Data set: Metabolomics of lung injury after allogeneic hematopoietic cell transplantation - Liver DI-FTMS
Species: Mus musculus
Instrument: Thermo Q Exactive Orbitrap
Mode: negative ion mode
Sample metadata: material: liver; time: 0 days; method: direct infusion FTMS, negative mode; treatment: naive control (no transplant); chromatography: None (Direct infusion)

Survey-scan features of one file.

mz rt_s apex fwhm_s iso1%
773.546 58 4.0e4 22 -
413.223 64 3.8e4 27 -
668.552 69 4.0e4 86 -
309.175 85 1.1e5 76 -
337.206 85 6.1e4 59 -
267.144 85 4.8e4 65 -
771.556 85 4.0e4 54 -
279.164 91 5.7e5 70 9
1052.832 91 4.4e5 318 -
986.841 91 4.0e5 318 -
293.180 91 2.7e5 81 -
307.195 91 2.5e5 76 -
1118.824 91 2.3e5 135 -
1018.830 91 1.9e5 243 -
351.222 91 8.7e4 43 -
323.190 91 6.9e4 59 -
1087.837 91 6.7e4 253 -
395.248 91 4.5e4 22 -
291.200 96 2.8e6 162 -
1284.810 96 1.0e5 32 -
282.252 96 5.8e4 259 -
353.201 96 5.4e4 59 -
806.580 96 3.5e4 32 -
219.176 101 4.2e5 43 -
633.488 112 3.8e4 59 -
1218.818 123 2.8e5 135 -
852.845 123 2.4e5 286 -
1384.804 123 1.4e5 124 -
820.855 123 1.4e5 302 -
720.861 123 1.3e5 259 -
686.859 123 8.0e4 237 -
893.738 123 4.7e4 124 -
1463.811 123 4.4e4 102 -
899.759 123 4.2e4 38 -
533.313 123 4.1e4 70 -
236.106 123 3.9e4 59 -
752.851 128 6.9e4 210 -
500.964 128 4.1e4 54 -
1368.724 134 4.1e4 59 -
1286.704 134 3.9e4 27 -
852.590 139 4.2e4 27 -
909.792 139 3.4e4 38 -
235.171 145 3.4e5 205 -
173.442 145 7.1e4 140 -
630.478 145 4.3e4 81 -
283.256 145 3.6e4 27 -
987.844 150 7.2e4 248 -
1385.808 150 3.5e4 49 -
1268.731 155 4.7e4 216 -
289.139 155 4.5e4 76 -
678.488 155 3.8e4 97 -
770.554 161 4.9e4 59 -
1119.827 161 4.2e4 102 -
1441.804 161 4.1e4 76 -
868.564 166 9.8e4 38 -
772.561 166 4.5e4 146 -
864.533 166 4.2e4 65 -
668.552 166 4.2e4 86 -
804.582 166 4.1e4 119 -
1550.790 172 6.5e4 146 -
852.589 172 4.5e4 32 -
1174.821 172 4.0e4 92 -
748.933 172 3.9e4 38 -
446.160 177 8.5e4 291 -
1165.841 177 4.5e4 135 -
974.834 177 4.3e4 59 -
1286.705 177 4.2e4 70 -
1424.809 182 4.4e4 108 -
1004.827 182 4.0e4 59 -
773.546 188 4.1e4 129 -
887.850 198 6.2e4 270 -
1587.690 198 4.5e4 92 -
1118.824 204 2.0e5 189 -
849.581 204 7.9e4 59 -
754.943 204 5.1e4 108 -
1454.703 204 4.7e4 54 -
641.524 204 4.2e4 81 -
868.564 209 9.1e4 75 -
196.843 209 4.7e4 97 -
1254.715 209 4.7e4 243 -
1218.818 215 2.7e5 183 -
896.740 215 6.4e4 210 -
894.731 215 4.8e4 86 -
920.929 215 4.7e4 97 -
249.150 215 4.6e4 113 -
828.589 215 4.5e4 124 -
654.949 215 3.9e4 81 -
1484.799 220 2.0e5 221 -
1384.805 220 1.5e5 162 -
1287.825 220 5.5e4 286 -
323.190 220 4.5e4 59 -
653.475 220 4.4e4 38 -
219.176 231 4.8e5 119 -
748.934 231 4.1e4 59 -
267.161 242 4.3e4 49 -
1566.700 242 4.1e4 65 -
894.734 247 4.7e4 119 -
1284.811 269 9.6e4 200 -
1550.790 269 6.6e4 119 -
1219.822 269 6.5e4 264 -
1184.817 269 6.3e4 129 -
1187.831 269 6.2e4 307 -
1318.812 274 3.4e5 264 -
828.589 274 4.9e4 65 -
1563.805 274 4.8e4 59 -
872.576 274 4.5e4 49 -
1585.795 279 7.9e4 297 -
742.541 279 4.9e4 167 -
724.990 285 4.7e4 54 -
1020.843 290 6.8e4 270 -
896.739 290 6.8e4 70 -
849.581 296 9.8e4 81 -
1485.802 296 5.7e4 270 -
1387.819 296 4.9e4 146 -
829.594 301 5.2e4 65 -
907.784 301 5.1e4 129 -
467.312 301 4.6e4 65 -
1584.792 306 2.8e5 297 -
1439.807 306 1.5e5 340 -
825.581 306 1.0e5 221 -
1319.816 306 8.9e4 307 -
852.591 306 6.3e4 146 75
770.552 306 6.2e4 86 -
449.175 306 5.2e4 108 -
633.488 306 5.1e4 75 -
772.561 306 5.0e4 108 -
868.564 312 1.2e5 92 -
800.560 312 1.2e5 97 -
202.080 312 5.8e4 75 -
907.785 312 5.6e4 43 -
718.614 312 5.4e4 156 -
898.755 312 5.1e4 70 -
631.481 312 4.8e4 32 -
653.475 312 4.8e4 92 -
769.550 317 5.9e4 92 -
641.524 317 4.9e4 81 -
1073.834 317 4.7e4 59 -
849.570 323 1.1e5 156 -
828.589 323 6.2e4 65 -
1297.825 323 6.0e4 302 -
630.478 323 5.4e4 129 -
857.520 323 5.0e4 86 -
848.577 328 1.3e5 119 -
236.106 328 7.0e4 119 -
565.360 328 5.7e4 81 -
413.223 328 5.3e4 135 -
318.229 328 5.2e4 86 -
486.945 328 5.0e4 70 -
744.530 328 4.9e4 49 -
291.200 333 2.9e6 124 -
824.564 333 1.3e5 113 -
894.734 333 5.9e4 119 -
1587.690 333 5.6e4 65 -
905.772 333 5.2e4 210 -
1286.705 333 4.8e4 54 -
1324.814 333 4.5e4 205 -
1422.698 339 5.1e4 237 -
1018.842 344 8.5e4 92 64
663.526 344 5.6e4 334 -
485.339 344 5.6e4 140 -
475.290 349 4.8e4 129 -
800.562 355 1.1e5 92 -
1074.827 355 7.7e4 151 -
1454.703 355 5.7e4 27 -
664.530 355 5.6e4 146 -
1503.787 355 5.5e4 280 -
533.313 355 5.4e4 156 -
668.552 355 5.3e4 92 -
691.556 355 5.3e4 54 -
1368.724 355 5.3e4 102 -
564.366 355 5.2e4 54 -
474.926 355 5.0e4 86 -
1174.821 355 4.6e4 27 -
216.082 360 7.5e5 194 -
282.252 360 7.1e4 22 -
769.550 360 6.3e4 286 -
974.834 360 5.6e4 135 -
1441.804 360 4.5e4 81 -
173.442 366 6.1e4 59 -
1254.715 366 5.3e4 75 -
868.564 371 1.2e5 27 -
678.488 371 5.4e4 173 -
488.942 371 5.4e4 183 -
1004.827 371 5.2e4 22 -
625.462 371 5.1e4 70 -
853.594 371 4.9e4 54 -
849.572 376 1.2e5 205 -
919.748 376 5.3e4 119 -
828.577 376 5.2e4 76 -
531.306 376 4.7e4 27 -
829.584 387 4.7e4 32 -
891.723 393 1.5e5 43 80
868.565 393 1.4e5 103 -
905.778 393 9.4e4 70 -
801.572 393 7.6e4 151 -
919.754 393 7.6e4 130 61
912.802 393 5.8e4 49 -
922.754 393 5.0e4 22 -
829.594 393 4.9e4 32 -
919.736 393 4.9e4 151 -
876.744 393 4.8e4 49 -
910.787 393 4.7e4 254 -
807.584 393 4.4e4 103 -
875.741 393 4.4e4 92 -
853.594 393 4.3e4 54 -
921.329 393 4.2e4 70 -
219.176 398 5.8e5 27 13
1517.782 398 4.3e4 38 -
826.584 403 1.0e5 38 -
1582.771 403 5.5e4 156 -
873.573 409 4.6e4 113 79
913.805 414 4.2e4 70 -
900.753 420 1.1e5 194 90
826.584 430 1.1e5 119 -
218.168 430 6.5e4 124 -
920.757 430 6.5e4 237 -
829.591 430 4.5e4 65 -
350.970 430 4.3e4 113 -
891.705 430 3.5e4 38 -
902.769 436 1.0e5 103 -
873.579 436 4.9e4 194 -
1462.807 436 4.2e4 70 -
922.755 441 4.9e4 216 -
266.152 441 3.8e4 49 -
533.313 441 3.8e4 54 -
270.798 447 6.8e4 38 -
502.633 447 4.4e4 32 -
1485.792 447 4.1e4 151 -
1584.791 452 1.2e5 32 -
1296.822 452 5.2e4 183 -
830.598 452 3.6e4 65 -
1439.807 457 8.0e4 81 -
807.592 457 4.2e4 54 -
668.552 457 4.1e4 59 -
900.762 463 8.9e4 157 -
277.185 468 1.3e6 86 -
867.511 468 4.0e4 59 -
1584.788 474 1.1e5 65 -
852.573 474 4.5e4 183 -
631.482 474 3.6e4 49 -
220.147 484 5.8e4 232 -
911.798 484 4.9e4 32 -
1362.813 484 4.0e4 76 -
291.200 495 1.4e6 54 -
1439.806 501 8.2e4 22 -
289.139 501 3.7e4 49 -
902.767 511 8.0e4 49 -
326.760 517 5.6e4 59 -
829.593 517 4.6e4 27 -
916.727 517 3.8e4 32 -
868.564 522 1.4e5 103 -
266.804 522 6.9e4 205 -
911.797 522 5.2e4 22 -
303.137 522 4.4e4 70 -
625.462 528 4.9e4 140 -
874.585 528 3.7e4 49 -
771.557 533 5.7e4 399 78
291.200 538 1.5e6 43 -
743.526 538 4.8e4 173 -
486.945 538 4.1e4 43 -
1584.791 549 1.3e5 70 -
1073.834 549 4.0e4 43 -
826.584 555 1.1e5 38 -
641.524 555 4.6e4 76 -
684.608 555 4.0e4 49 -
1462.808 555 3.7e4 54 -
502.633 560 5.8e4 108 -
291.200 565 1.7e6 27 -
835.534 565 4.6e4 178 -
852.591 576 6.7e4 221 -
332.980 576 5.3e4 70 -
393.260 576 4.5e4 65 -
565.360 581 4.3e4 38 -
678.488 587 4.9e4 59 -
772.561 587 4.8e4 59 -
895.745 592 5.4e4 237 -
1174.821 592 4.4e4 54 -
318.229 598 4.0e4 49 -
